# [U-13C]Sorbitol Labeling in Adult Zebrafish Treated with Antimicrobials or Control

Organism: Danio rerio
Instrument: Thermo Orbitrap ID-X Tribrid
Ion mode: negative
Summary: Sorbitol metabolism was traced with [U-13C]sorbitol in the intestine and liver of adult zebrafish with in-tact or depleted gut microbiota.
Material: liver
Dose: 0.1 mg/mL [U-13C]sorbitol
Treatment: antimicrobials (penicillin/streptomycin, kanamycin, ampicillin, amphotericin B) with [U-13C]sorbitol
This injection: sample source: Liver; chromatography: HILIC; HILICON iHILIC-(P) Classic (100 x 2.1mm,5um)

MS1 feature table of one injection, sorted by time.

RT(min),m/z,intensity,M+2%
11.08,248.975,2.7e3,-
11.09,122.907,4.2e3,-
11.09,159.966,2.9e3,-
11.09,96.976,2.8e3,-
11.09,132.946,2.6e3,-
11.10,174.948,5.3e3,-
11.11,348.044,5.2e3,-
11.11,390.901,4.9e3,-
11.11,174.959,4.3e3,-
11.11,510.860,3.0e3,-
11.11,266.968,2.7e3,-
11.12,178.973,7.0e4,-
11.12,176.936,6.5e4,-
11.12,292.924,3.2e4,-
11.12,412.883,6.9e3,-
11.14,216.930,6.3e3,-
11.14,112.052,4.1e3,-
11.14,140.919,3.8e3,-
11.15,103.041,7.2e3,-
11.16,174.947,1.1e4,-
11.16,445.017,5.2e3,-
11.16,434.865,3.6e3,-
11.17,198.918,3.6e3,-
11.18,125.900,2.6e4,-
11.18,272.933,4.3e3,-
11.19,96.973,8.8e3,-
11.19,314.906,8.6e3,-
11.19,96.967,6.0e3,-
11.19,78.961,4.1e3,-
11.20,216.928,1.0e4,-
11.20,87.009,5.4e3,-
11.21,119.037,7.8e3,-
11.21,101.025,5.5e3,-
11.21,147.948,3.1e3,-
11.21,260.978,2.7e3,-
11.22,140.012,6.2e3,-
11.23,336.888,6.1e3,-
11.23,157.125,5.2e3,-
11.23,88.041,3.2e3,-
11.24,298.931,3.8e3,-
11.24,98.974,3.2e3,-
11.25,121.030,4.6e3,-
11.25,121.031,4.3e3,-
11.26,75.009,4.0e3,-
11.27,125.900,3.4e4,-
11.28,120.038,1.6e4,-
11.29,114.936,1.8e4,-
11.29,147.031,2.9e3,-
11.29,88.004,2.7e3,-
11.30,223.021,3.5e3,-
11.31,141.011,3.5e3,-
11.31,181.947,3.3e3,-
11.32,114.936,2.2e4,-
11.32,120.038,1.6e4,-
11.33,82.041,3.0e3,-
11.35,141.012,5.4e3,-
11.35,115.040,4.9e3,-
11.37,260.977,3.7e3,-
11.41,316.897,2.8e3,-
11.42,143.991,7.8e3,-
11.42,282.957,4.6e3,-
11.42,157.087,2.8e3,-
11.44,101.061,2.9e3,-
11.46,156.998,2.7e3,-
11.47,229.011,3.4e3,-
11.47,201.027,3.1e3,-
11.47,100.004,2.7e3,-
11.48,141.020,2.4e4,-
11.48,260.975,5.2e3,-
11.48,143.071,3.5e3,-
11.48,246.981,2.8e3,-
11.49,143.021,8.2e3,-
11.49,121.031,4.9e3,-
11.49,204.970,3.7e3,-
11.49,116.972,2.9e3,-
11.50,125.900,4.0e4,-
11.50,181.009,4.9e3,-
11.51,173.423,3.1e3,-
11.52,120.038,1.8e4,-
11.53,223.021,3.5e3,-
11.54,94.981,3.8e4,-
11.57,314.014,7.5e3,-
11.58,125.900,3.1e4,-
11.58,121.031,3.2e3,-
11.60,129.019,2.7e4,-
11.60,308.005,3.1e3,-
11.60,351.969,2.6e3,-
11.61,443.047,6.6e3,-
11.61,116.935,4.6e3,-
11.61,99.008,4.1e3,-
11.61,177.040,2.8e3,-
11.62,232.011,6.4e4,-
11.62,120.981,1.8e4,-
11.62,421.065,1.3e4,-
11.62,147.033,3.9e3,-
11.63,176.936,2.9e3,-
11.63,465.028,2.9e3,-
11.65,329.987,3.5e3,-
11.65,141.013,3.0e3,-
11.65,385.993,2.6e3,-
11.67,101.025,5.0e3,-
11.67,211.025,3.5e3,-
11.69,125.900,3.8e4,-
11.69,120.038,1.4e4,-
11.69,210.036,5.1e3,-
11.72,115.040,3.8e3,-
11.72,445.053,3.2e3,-
11.73,68.996,3.0e4,-
11.73,606.075,4.5e3,-
11.75,125.900,3.9e4,-
11.75,112.052,1.2e4,-
11.75,116.928,4.9e3,-
11.75,121.032,3.4e3,-
11.76,94.981,5.4e4,-
11.76,132.868,8.8e3,-
11.76,151.043,4.0e3,-
11.78,134.894,4.3e3,-
11.78,156.998,2.9e3,-
11.78,101.061,2.6e3,-
11.79,125.900,4.7e4,-
11.79,106.041,5.3e3,-
11.79,75.009,4.5e3,-
11.79,99.020,3.0e3,-
11.80,156.946,1.2e4,-
11.81,145.014,3.5e4,-
11.81,141.020,2.2e4,-
11.81,121.031,4.5e3,-
11.81,88.041,2.9e3,-
11.82,134.865,4.4e3,-
11.82,181.010,2.8e3,-
11.83,114.936,3.0e4,-
11.83,101.024,1.9e4,-
11.84,174.961,2.6e3,-
11.86,255.233,2.1e4,-
11.86,126.031,2.9e3,-
11.87,145.050,4.0e3,-
11.88,73.030,3.2e4,-
11.88,75.009,4.0e3,-
11.88,530.007,2.7e3,-
11.89,112.999,1.1e4,-
11.89,121.029,6.5e3,-
11.90,78.959,6.8e4,-
11.90,162.982,5.0e4,-
11.90,202.079,6.4e3,-
11.91,173.423,2.8e3,-
11.92,448.004,9.1e3,-
11.92,508.025,2.7e3,-
11.93,135.045,3.2e3,-
11.94,173.424,3.2e3,-
11.97,120.038,2.4e4,-
11.99,114.019,3.0e3,-
12.03,125.900,3.6e4,-
12.05,141.013,6.3e3,-
12.06,115.004,1.9e4,-
12.07,259.023,8.3e4,-
12.08,89.026,2.8e3,-
12.08,201.027,2.7e3,-
12.09,173.424,2.9e3,-
12.11,120.038,1.3e4,-
12.11,128.036,2.9e3,-
12.12,133.017,2.1e4,-
12.12,204.972,3.7e3,-
12.12,196.940,3.5e3,-
12.13,134.018,8.5e4,-
12.14,71.014,6.7e3,-
12.15,243.011,3.9e3,-
12.15,88.041,2.6e3,-
12.16,101.025,4.9e3,-
12.16,289.033,4.6e3,-
12.17,116.935,5.9e3,-
12.18,78.959,2.6e4,-
12.18,71.014,4.1e3,-
12.22,125.900,3.4e4,-
12.22,120.038,1.7e4,-
12.24,174.961,2.8e3,-
12.25,96.970,8.3e4,-
12.25,78.959,2.2e4,-
12.25,181.011,3.5e3,-
12.26,125.900,3.2e4,-
12.26,120.038,2.0e4,-
12.26,75.009,4.7e3,-
12.27,156.001,3.8e3,-
12.28,156.946,1.7e4,-
12.28,362.051,7.2e3,-
12.31,121.031,4.6e3,-
12.33,96.970,8.2e4,-
12.33,141.020,2.6e4,-
12.33,119.947,2.7e3,-
12.34,125.900,4.0e4,-
12.34,165.019,7.3e3,-
12.35,101.025,6.7e3,-
12.35,174.961,2.6e3,-
12.36,114.936,3.0e4,-
12.37,120.038,2.3e4,-
12.38,102.056,3.2e3,-
12.39,96.970,8.3e4,-
12.40,248.973,7.1e3,-
12.40,131.036,3.0e3,-
12.41,174.961,2.8e3,-
12.42,125.900,3.6e4,-
